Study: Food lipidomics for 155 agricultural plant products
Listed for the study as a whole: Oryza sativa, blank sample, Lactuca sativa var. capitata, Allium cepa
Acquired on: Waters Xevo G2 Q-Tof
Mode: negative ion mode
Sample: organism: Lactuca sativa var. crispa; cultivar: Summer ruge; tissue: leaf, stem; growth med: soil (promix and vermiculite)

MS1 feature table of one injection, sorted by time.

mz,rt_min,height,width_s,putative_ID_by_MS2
899.667,4.80,1.1e3,6,
877.639,4.82,6.2e3,6,
886.664,4.82,2.0e3,6,
850.620,4.84,8.5e3,6,C46H89ClNO10-
903.647,4.84,1.2e3,6,
178.842,4.86,3.2e3,8,
1017.669,4.86,8.0e2,4,
180.840,4.86,1.5e3,12,
689.557,4.86,7.6e2,4,
828.574,4.86,7.6e2,10,
856.611,4.88,1.1e3,6,
814.561,4.89,1.1e3,6,
467.451,4.89,1.0e3,2,
450.351,4.90,2.4e3,5,
671.470,4.91,1.0e3,11,
109.040,4.91,7.4e2,10,
844.651,4.92,7.5e2,3,
935.520,4.92,1.9e3,4,
840.579,4.92,1.0e3,9,
669.452,4.93,8.4e2,4,
826.555,4.93,7.3e2,2,
675.556,4.95,7.4e2,2,
674.555,4.95,9.8e2,4,
832.610,4.96,1.5e3,7,
695.468,4.96,9.2e2,5,
701.571,4.96,9.5e2,4,
856.617,4.96,9.2e2,3,
767.566,4.97,1.6e3,3,
461.402,4.99,1.7e3,4,
671.459,4.99,1.1e3,3,
531.443,5.00,3.2e3,4,
767.559,5.00,2.0e3,3,
829.653,5.02,9.7e2,3,
874.664,5.02,3.7e3,4,
892.659,5.02,9.3e2,6,
876.664,5.02,8.8e2,3,
828.660,5.03,1.6e3,4,
865.642,5.03,1.8e3,5,
875.665,5.04,2.0e3,4,
866.637,5.04,2.0e3,4,
927.621,5.04,8.6e2,3,
891.655,5.04,1.7e3,5,
770.573,5.05,5.7e3,5,
864.634,5.05,3.7e3,4,
695.474,5.05,8.0e2,2,
953.530,5.05,2.4e3,5,
504.417,5.05,1.5e3,4,
926.629,5.05,1.4e3,5,
840.575,5.06,7.8e2,3,
771.576,5.07,2.5e3,6,
503.413,5.07,4.1e3,5,
971.538,5.07,7.3e2,3,
627.481,5.09,7.7e2,4,
834.627,5.10,1.0e3,4,
969.527,5.10,9.0e2,5,
695.464,5.10,7.6e2,7,
802.567,5.10,7.6e2,3,
834.613,5.10,9.8e2,3,
970.534,5.11,9.9e2,5,
109.041,5.11,8.2e2,7,
861.649,5.11,7.5e2,3,
533.459,5.11,2.4e3,4,
693.455,5.11,7.8e2,12,
626.547,5.11,7.7e2,2,
832.602,5.11,7.3e2,1,
596.458,5.11,7.3e2,3,
844.649,5.12,9.2e2,4,
609.559,5.12,2.7e3,3,
859.626,5.12,9.7e2,6,
843.603,5.13,8.2e2,6,
180.840,5.13,1.3e3,27,
884.564,5.13,8.2e2,1,
858.624,5.14,1.7e3,6,
842.593,5.14,1.5e3,10,
610.561,5.14,1.3e3,4,
883.534,5.14,1.1e3,4,
750.560,5.15,1.7e3,3,
671.462,5.15,7.7e2,5,
688.567,5.15,8.3e3,5,
715.586,5.15,8.1e3,5,
652.590,5.15,7.4e3,6,
738.604,5.15,7.7e2,3,
698.594,5.18,1.2e4,6,
395.391,5.18,8.5e3,6,
1545.123,5.18,2.8e3,5,
1288.933,5.22,8.2e3,7,
937.537,5.25,3.0e5,7,
951.554,5.25,7.8e3,6,
954.533,5.25,3.5e3,10,
989.505,5.25,1.8e3,10,
927.505,5.25,1.4e3,10,
987.558,5.26,9.0e2,10,
888.682,5.28,7.3e3,7,
842.676,5.28,3.1e3,7,
976.559,5.30,2.1e3,6,
796.594,5.30,1.4e3,8,
769.588,5.30,1.0e3,9,
905.671,5.32,1.5e3,7,
878.655,5.33,2.3e3,6,
940.654,5.34,7.8e2,3,
769.579,5.35,1.1e3,6,
997.558,5.36,5.1e3,5,
879.645,5.36,2.4e3,12,
109.040,5.36,8.3e2,4,
654.607,5.37,2.0e3,5,
1014.556,5.37,9.1e2,4,
869.608,5.37,7.8e2,5,
717.603,5.39,8.3e3,4,
690.585,5.39,8.3e3,4,
862.652,5.39,7.2e2,5,
495.475,5.40,1.1e3,6,
738.636,5.40,8.0e2,5,
702.583,5.42,1.2e4,5,
729.600,5.42,1.0e4,4,
704.584,5.42,5.3e3,4,
699.591,5.42,5.1e3,5,
682.601,5.42,4.8e3,5,
666.602,5.42,3.6e3,4,
178.843,5.42,2.9e3,8,
176.844,5.42,2.3e3,8,
674.571,5.42,1.8e3,5,
673.576,5.42,1.6e3,5,
764.565,5.42,1.5e3,6,
695.470,5.42,8.2e2,8,
712.609,5.44,7.0e3,5,
842.596,5.44,1.4e3,10,
801.593,5.44,9.0e2,5,
811.621,5.46,1.6e3,6,
795.589,5.46,1.4e3,8,
1000.736,5.46,1.0e3,4,
975.721,5.47,7.6e2,8,
867.639,5.47,1.3e3,7,
998.553,5.47,1.1e3,7,
868.636,5.48,1.2e3,5,
902.681,5.48,1.2e3,5,
893.656,5.48,1.1e3,12,
892.663,5.48,1.0e3,5,
559.474,5.49,8.8e3,4,C36H63O4-
902.695,5.49,1.8e3,4,
824.619,5.52,9.7e2,7,
798.602,5.53,7.2e3,7,PE 40:2; C45H86NO8P [M-H]-
894.654,5.53,7.6e2,11,
937.533,5.55,3.4e4,6,
879.630,5.55,2.0e3,5,
954.528,5.55,1.8e3,5,
927.506,5.55,1.5e3,4,
976.557,5.55,1.5e3,5,
975.560,5.55,1.1e3,6,
990.513,5.57,8.2e2,5,
990.501,5.58,7.9e2,6,
955.522,5.59,1.6e3,4,
872.683,5.60,9.5e2,3,
701.601,5.60,8.0e2,5,
674.586,5.61,8.5e2,3,
704.594,5.61,8.4e2,4,
731.612,5.61,8.3e2,4,
684.617,5.62,2.0e3,5,
714.624,5.62,1.0e3,6,
693.450,5.62,7.7e2,5,
561.487,5.63,2.0e3,6,
881.652,5.65,9.0e3,6,
726.626,5.69,5.2e4,6,C43H84NO7-
680.620,5.69,3.0e4,6,C42H83NO5 [M-H]-
716.598,5.69,1.2e4,8,C42H83NO5 [M+Cl]-
743.616,5.69,1.1e4,8,
778.592,5.69,3.3e3,8,
764.654,5.69,3.2e3,6,
765.646,5.69,2.8e3,6,
766.634,5.69,1.9e3,7,
696.621,5.69,1.6e3,7,
794.619,5.69,1.4e3,7,
559.475,5.71,3.9e3,7,
797.609,5.74,2.5e3,9,
895.672,5.74,1.3e3,7,
423.422,5.76,1.2e4,5,
916.711,5.76,4.0e3,7,
824.616,5.76,2.6e3,7,
870.720,5.76,1.0e3,5,
968.670,5.76,9.1e2,5,
870.662,5.77,3.7e3,3,
906.678,5.77,2.2e3,5,
933.693,5.77,1.2e3,4,
1074.733,5.78,1.0e3,4,
896.675,5.78,9.6e2,10,
886.656,5.78,9.2e2,18,
812.617,5.79,1.8e3,8,
869.651,5.80,3.3e3,6,
871.649,5.80,1.7e3,3,
872.638,5.80,1.1e3,5,
1007.731,5.82,1.1e3,5,
871.628,5.82,1.6e3,8,
797.603,5.82,1.0e3,2,
1069.714,5.83,1.1e3,3,
881.651,5.83,6.2e3,5,
1079.743,5.83,4.2e3,5,
870.635,5.84,1.5e3,3,
1070.690,5.84,7.3e2,4,
745.632,5.84,3.5e3,5,
857.651,5.85,2.4e3,7,
728.642,5.86,7.4e3,5,C43H86NO7-
